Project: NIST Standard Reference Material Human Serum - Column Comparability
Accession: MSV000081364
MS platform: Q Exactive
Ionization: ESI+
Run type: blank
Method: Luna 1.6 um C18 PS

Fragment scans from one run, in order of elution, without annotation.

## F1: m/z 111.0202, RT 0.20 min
56.965; 15 / 79.018; 20 / 87.004; 38 / 88.004; 100 / 88.023; 17 / 89.002; 26 / 96.009; 6 / 97.010; 92 / 98.007; 25 / 100.011; 7

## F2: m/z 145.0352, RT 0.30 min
56.965; 5 / 84.960; 100 / 97.008; 8 / 102.970; 33 / 116.972; 5 / 118.967; 7 / 120.981; 27 / 121.966; 17 / 122.019; 90 / 138.992; 3

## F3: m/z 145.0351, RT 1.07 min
56.965; 4 / 62.929; 4 / 84.960; 85 / 97.008; 10 / 102.970; 31 / 116.972; 4 / 118.967; 7 / 120.981; 22 / 121.966; 17 / 122.019; 100

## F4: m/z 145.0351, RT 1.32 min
56.965; 4 / 62.929; 4 / 84.960; 95 / 97.007; 9 / 102.970; 31 / 116.972; 4 / 118.967; 5 / 120.981; 24 / 121.966; 21 / 122.019; 100

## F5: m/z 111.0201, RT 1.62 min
56.965; 26 / 79.018; 35 / 87.004; 46 / 88.004; 100 / 88.023; 33 / 89.002; 24 / 96.009; 8 / 97.009; 88 / 98.007; 25 / 106.015; 9

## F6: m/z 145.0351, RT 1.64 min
56.965; 4 / 84.960; 94 / 97.008; 10 / 102.970; 32 / 116.972; 4 / 118.967; 7 / 120.981; 24 / 121.966; 19 / 122.019; 100 / 138.991; 4

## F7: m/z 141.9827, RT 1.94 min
56.965; 13 / 72.937; 30 / 79.018; 93 / 88.023; 100 / 90.948; 23 / 113.964; 59 / 116.972; 11 / 118.967; 45 / 120.024; 21 / 131.974; 41

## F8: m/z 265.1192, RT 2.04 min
71.061; 19 / 84.960; 4 / 103.892; 2 / 171.030; 4 / 173.127; 2 / 179.902; 3 / 218.911; 5 / 237.908; 32 / 255.919; 9 / 265.120; 100

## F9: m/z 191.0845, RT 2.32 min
71.061; 18 / 96.995; 14 / 105.963; 12 / 113.963; 10 / 121.965; 6 / 123.964; 9 / 123.972; 10 / 131.974; 8 / 173.073; 5 / 191.084; 100

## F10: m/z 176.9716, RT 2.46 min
55.935; 6 / 88.022; 7 / 91.929; 7 / 128.951; 19 / 135.945; 6 / 136.087; 14 / 146.961; 18 / 149.023; 100 / 153.936; 5 / 153.956; 5

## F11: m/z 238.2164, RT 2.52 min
89.060; 59 / 106.977; 5 / 133.086; 6 / 151.806; 6 / 238.217; 100

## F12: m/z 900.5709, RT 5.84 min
66.945; 5 / 86.096; 55 / 146.982; 100 / 184.074; 28 / 187.849; 6 / 649.514; 54 / 650.516; 8 / 773.507; 8 / 832.581; 33 / 889.024; 6

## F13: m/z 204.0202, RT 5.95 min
71.940; 8 / 112.967; 100 / 113.964; 71 / 122.071; 30 / 130.977; 52 / 131.974; 43 / 162.103; 12 / 163.098; 13 / 186.103; 11 / 187.098; 12

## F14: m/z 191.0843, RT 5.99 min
71.061; 20 / 96.995; 10 / 105.963; 49 / 121.966; 11 / 123.964; 15 / 123.972; 8 / 128.019; 10 / 149.082; 7 / 167.963; 11 / 191.084; 100

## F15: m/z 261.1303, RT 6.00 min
69.920; 1 / 90.977; 21 / 174.985; 2 / 261.130; 100

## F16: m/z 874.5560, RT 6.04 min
67.055; 4 / 81.070; 4 / 86.097; 63 / 146.982; 100 / 184.073; 29 / 601.517; 5 / 623.498; 30 / 747.492; 13 / 806.565; 28 / 807.564; 4

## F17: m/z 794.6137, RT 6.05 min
60.081; 2 / 81.070; 1 / 86.096; 14 / 104.107; 1 / 125.000; 5 / 146.982; 10 / 184.073; 100 / 185.077; 3 / 611.504; 2 / 735.487; 1

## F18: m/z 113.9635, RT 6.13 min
62.024; 3 / 71.029; 100 / 72.937; 5 / 80.034; 36 / 83.060; 11 / 90.001; 6 / 91.001; 15 / 99.006; 7 / 100.006; 6 / 100.024; 5

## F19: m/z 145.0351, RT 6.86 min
56.965; 3 / 62.929; 4 / 84.960; 77 / 97.008; 9 / 102.970; 28 / 116.972; 3 / 118.967; 4 / 120.981; 21 / 121.966; 23 / 122.019; 100

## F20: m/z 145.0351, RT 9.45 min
56.965; 5 / 62.929; 4 / 84.960; 96 / 97.008; 10 / 102.970; 33 / 116.972; 4 / 118.967; 7 / 120.981; 24 / 121.966; 19 / 122.019; 100

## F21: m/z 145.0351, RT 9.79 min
56.965; 5 / 84.960; 97 / 97.008; 10 / 100.112; 4 / 102.970; 33 / 116.972; 6 / 118.967; 7 / 120.981; 24 / 121.966; 24 / 122.019; 100

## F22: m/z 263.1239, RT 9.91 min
53.033; 2 / 71.061; 17 / 78.927; 3 / 84.960; 6 / 91.058; 3 / 169.035; 12 / 179.904; 4 / 237.909; 16 / 239.906; 4 / 263.124; 100

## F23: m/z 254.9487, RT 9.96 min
55.935; 11 / 84.960; 6 / 169.933; 7 / 183.912; 6 / 201.923; 9 / 203.937; 8 / 213.923; 57 / 231.933; 15 / 236.938; 8 / 237.105; 100

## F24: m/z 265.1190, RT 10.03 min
71.061; 17 / 84.960; 10 / 153.013; 2 / 171.030; 9 / 181.918; 2 / 199.930; 2 / 218.912; 4 / 237.908; 28 / 255.919; 7 / 265.119; 100

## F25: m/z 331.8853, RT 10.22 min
149.059; 31 / 244.889; 37 / 266.873; 42 / 268.870; 27 / 284.883; 58 / 285.852; 100 / 286.882; 30 / 303.862; 27 / 308.868; 97 / 309.874; 28

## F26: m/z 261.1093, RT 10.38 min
90.977; 7 / 113.052; 7 / 164.167; 7 / 194.011; 10 / 237.908; 27 / 261.105; 100

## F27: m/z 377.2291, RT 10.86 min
57.070; 100 / 100.076; 14 / 153.027; 3 / 156.138; 96 / 242.871; 2 / 299.363; 3 / 332.351; 3
